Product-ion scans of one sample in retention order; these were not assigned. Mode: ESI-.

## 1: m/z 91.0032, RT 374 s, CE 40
strong (>30%): 62.997 72.993 60.993 65.014 61.996

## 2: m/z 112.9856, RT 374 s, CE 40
strong (>30%): 68.995
weak (<5%): 112.986

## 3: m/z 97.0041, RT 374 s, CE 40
strong (>30%): 78.959

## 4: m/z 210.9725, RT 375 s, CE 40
strong (>30%): 138.987 147.045
medium (5-30%): 72.993 164.072 165.075 92.082 148.051 113.948 144.936

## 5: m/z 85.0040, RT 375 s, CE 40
strong (>30%): 85.004
medium (5-30%): 57.993

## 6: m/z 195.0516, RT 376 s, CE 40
strong (>30%): 175.878 57.065 92.082 62.920 142.878

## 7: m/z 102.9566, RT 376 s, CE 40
strong (>30%): 59.013
medium (5-30%): 57.034

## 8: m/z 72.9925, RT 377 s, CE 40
strong (>30%): 72.993
weak (<5%): 69.955

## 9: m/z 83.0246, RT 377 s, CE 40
strong (>30%): 83.025
weak (<5%): 68.001

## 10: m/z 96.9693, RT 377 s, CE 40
strong (>30%): 78.959
medium (5-30%): 96.969

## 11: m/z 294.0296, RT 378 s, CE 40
strong (>30%): 127.967 173.972 164.072 147.045 294.029 72.009
medium (5-30%): 92.083 92.087 198.784 99.972
weak (<5%): 177.150

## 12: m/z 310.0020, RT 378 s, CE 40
strong (>30%): 127.944 220.007 282.008 238.016 304.874 112.117 146.960 103.921 160.972 177.124

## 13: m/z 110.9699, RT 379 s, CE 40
strong (>30%): 78.959 65.998 68.014 61.988

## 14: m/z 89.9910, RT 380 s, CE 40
strong (>30%): 60.992
medium (5-30%): 89.991
weak (<5%): 61.996

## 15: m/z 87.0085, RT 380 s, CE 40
strong (>30%): 87.008
weak (<5%): 78.311

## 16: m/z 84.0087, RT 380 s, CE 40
strong (>30%): 68.001

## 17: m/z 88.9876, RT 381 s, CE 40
strong (>30%): 60.992 88.988

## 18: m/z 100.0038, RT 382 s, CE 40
strong (>30%): 72.993
medium (5-30%): 100.004

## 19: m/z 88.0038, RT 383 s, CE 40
strong (>30%): 60.993
medium (5-30%): 88.004 62.184 53.874 81.307
weak (<5%): 68.503 73.438

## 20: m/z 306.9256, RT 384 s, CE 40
strong (>30%): 144.946
medium (5-30%): 90.971 216.931

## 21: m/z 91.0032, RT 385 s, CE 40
strong (>30%): 65.014 62.997 72.993 61.996 60.992

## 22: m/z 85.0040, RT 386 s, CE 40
strong (>30%): 85.004
medium (5-30%): 57.993

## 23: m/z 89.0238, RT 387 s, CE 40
strong (>30%): 60.992

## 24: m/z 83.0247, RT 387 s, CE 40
strong (>30%): 83.025
weak (<5%): 68.001

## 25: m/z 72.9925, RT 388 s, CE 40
strong (>30%): 72.993
weak (<5%): 64.068

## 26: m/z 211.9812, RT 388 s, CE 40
strong (>30%): 72.993
medium (5-30%): 100.004 88.987 59.032

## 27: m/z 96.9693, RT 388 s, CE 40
strong (>30%): 78.959
medium (5-30%): 96.969

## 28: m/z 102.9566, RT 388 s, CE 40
strong (>30%): 59.013
weak (<5%): 57.034 75.008 74.961

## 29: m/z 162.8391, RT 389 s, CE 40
strong (>30%): 162.839
medium (5-30%): 118.993
weak (<5%): 59.013 78.113 149.889

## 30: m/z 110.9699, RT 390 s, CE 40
strong (>30%): 65.998 68.014 67.030 78.959 110.970

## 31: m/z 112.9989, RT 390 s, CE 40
strong (>30%): 68.995

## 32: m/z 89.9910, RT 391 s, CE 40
strong (>30%): 60.992
medium (5-30%): 89.991
weak (<5%): 61.996

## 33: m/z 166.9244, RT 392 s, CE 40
strong (>30%): 138.930 110.935
medium (5-30%): 62.919 136.932

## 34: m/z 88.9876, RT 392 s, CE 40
strong (>30%): 60.992 88.988

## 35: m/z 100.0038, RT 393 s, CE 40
strong (>30%): 72.993
medium (5-30%): 100.004

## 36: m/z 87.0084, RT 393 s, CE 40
strong (>30%): 87.008
medium (5-30%): 59.013

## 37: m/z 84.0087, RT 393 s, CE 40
strong (>30%): 68.001 84.009 55.950

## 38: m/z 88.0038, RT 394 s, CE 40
strong (>30%): 60.992
medium (5-30%): 88.004 84.980 77.991

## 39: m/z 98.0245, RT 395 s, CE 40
strong (>30%): 78.959
medium (5-30%): 98.025

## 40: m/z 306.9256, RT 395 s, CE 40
strong (>30%): 144.946
medium (5-30%): 90.971 216.931

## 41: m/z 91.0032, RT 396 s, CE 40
strong (>30%): 62.997 65.014
medium (5-30%): 74.033 87.023

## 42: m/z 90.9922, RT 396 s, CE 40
strong (>30%): 62.997 65.014 60.992 90.992 72.993 61.996

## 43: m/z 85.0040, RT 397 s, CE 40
strong (>30%): 85.004
medium (5-30%): 57.993

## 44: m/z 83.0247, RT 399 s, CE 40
strong (>30%): 83.025
weak (<5%): 68.001

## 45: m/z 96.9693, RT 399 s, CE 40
strong (>30%): 78.959
medium (5-30%): 96.969

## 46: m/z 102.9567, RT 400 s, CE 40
strong (>30%): 59.013
weak (<5%): 57.034

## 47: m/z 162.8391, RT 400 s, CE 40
strong (>30%): 162.839
medium (5-30%): 118.993 59.013
weak (<5%): 121.052 79.032

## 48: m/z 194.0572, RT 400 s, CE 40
strong (>30%): 52.173 163.811 149.884 96.561

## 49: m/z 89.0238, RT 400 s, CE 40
strong (>30%): 60.992
weak (<5%): 89.024

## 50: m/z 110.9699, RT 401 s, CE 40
strong (>30%): 68.014 78.959 65.998 61.988

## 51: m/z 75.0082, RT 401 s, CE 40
strong (>30%): 75.008
weak (<5%): 72.993

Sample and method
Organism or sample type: Canis lupus familiaris
MS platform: Thermo Q Exactive Orbitrap
Preparation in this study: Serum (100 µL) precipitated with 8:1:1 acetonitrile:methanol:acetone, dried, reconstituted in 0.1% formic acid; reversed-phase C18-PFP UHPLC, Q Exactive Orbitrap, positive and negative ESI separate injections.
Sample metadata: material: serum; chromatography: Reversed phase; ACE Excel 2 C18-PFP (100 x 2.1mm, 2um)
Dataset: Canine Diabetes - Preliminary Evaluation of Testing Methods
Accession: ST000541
